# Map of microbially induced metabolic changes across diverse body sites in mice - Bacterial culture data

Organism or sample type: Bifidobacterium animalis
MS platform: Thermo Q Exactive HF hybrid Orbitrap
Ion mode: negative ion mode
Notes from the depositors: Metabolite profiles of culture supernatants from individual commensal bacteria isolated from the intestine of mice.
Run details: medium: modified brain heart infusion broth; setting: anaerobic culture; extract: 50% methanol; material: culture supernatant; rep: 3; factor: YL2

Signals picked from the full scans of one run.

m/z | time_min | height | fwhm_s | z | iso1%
173.092 | 8.11 | 7.7e5 | 3 | 1 | 7
288.155 | 8.11 | 2.1e5 | 4 | 1 | 12
666.344 | 8.11 | 1.2e5 | 4 | 1 | 30
506.234 | 8.12 | 7.7e5 | 3 | 1 | 24
583.307 | 8.12 | 1.5e5 | 3 | 1 | 29
237.087 | 8.12 | 1.3e5 | 5 | 1 | 11
576.232 | 8.14 | 3.1e5 | 3 | 1 | 26
88.040 | 8.14 | 2.4e5 | 3 | - | -
130.062 | 8.14 | 1.9e5 | 3 | - | -
330.165 | 8.14 | 1.3e5 | 3 | - | -
244.129 | 8.15 | 1.7e6 | 5 | 1 | 11
258.145 | 8.15 | 1.4e6 | 5 | 1 | 12
682.375 | 8.15 | 1.8e5 | 4 | 1 | 31
274.139 | 8.16 | 2.1e5 | 6 | 1 | 10
104.035 | 8.19 | 3.5e6 | 3 | 1 | 3
172.022 | 8.19 | 5.4e5 | 3 | 1 | 4
245.113 | 8.19 | 5.3e5 | 3 | 1 | 11
231.059 | 8.19 | 4.4e5 | 3 | - | -
74.024 | 8.19 | 1.7e5 | 3 | - | -
131.046 | 8.20 | 1.3e6 | 4 | 1 | 4
231.097 | 8.20 | 2.1e5 | 3 | 1 | 9
199.033 | 8.20 | 1.4e5 | 4 | 1 | 4
315.166 | 8.20 | 1.3e5 | 4 | 1 | 12
342.165 | 8.20 | 1.3e5 | 3 | - | -
113.035 | 8.20 | 1.3e5 | 4 | - | -
159.077 | 8.21 | 1.4e6 | 3 | - | -
304.150 | 8.21 | 3.3e5 | 4 | 1 | 12
215.103 | 8.21 | 1.7e5 | 3 | - | -
227.064 | 8.21 | 1.5e5 | 2 | - | -
203.103 | 8.23 | 1.1e6 | 3 | 1 | 8
426.234 | 8.23 | 2.4e5 | 4 | 1 | 16
301.150 | 8.24 | 4.9e5 | 3 | 1 | 11
288.155 | 8.24 | 1.6e5 | 3 | - | -
574.333 | 8.25 | 4.1e5 | 4 | 1 | 31
308.124 | 8.25 | 1.5e5 | 2 | - | -
672.334 | 8.26 | 2.6e5 | 4 | 1 | 36
655.255 | 8.26 | 1.6e5 | 3 | 1 | 27
260.124 | 8.28 | 7.8e5 | 3 | 1 | 10
244.129 | 8.28 | 2.6e5 | 3 | 1 | 10
230.113 | 8.29 | 2.5e5 | 3 | 1 | 8
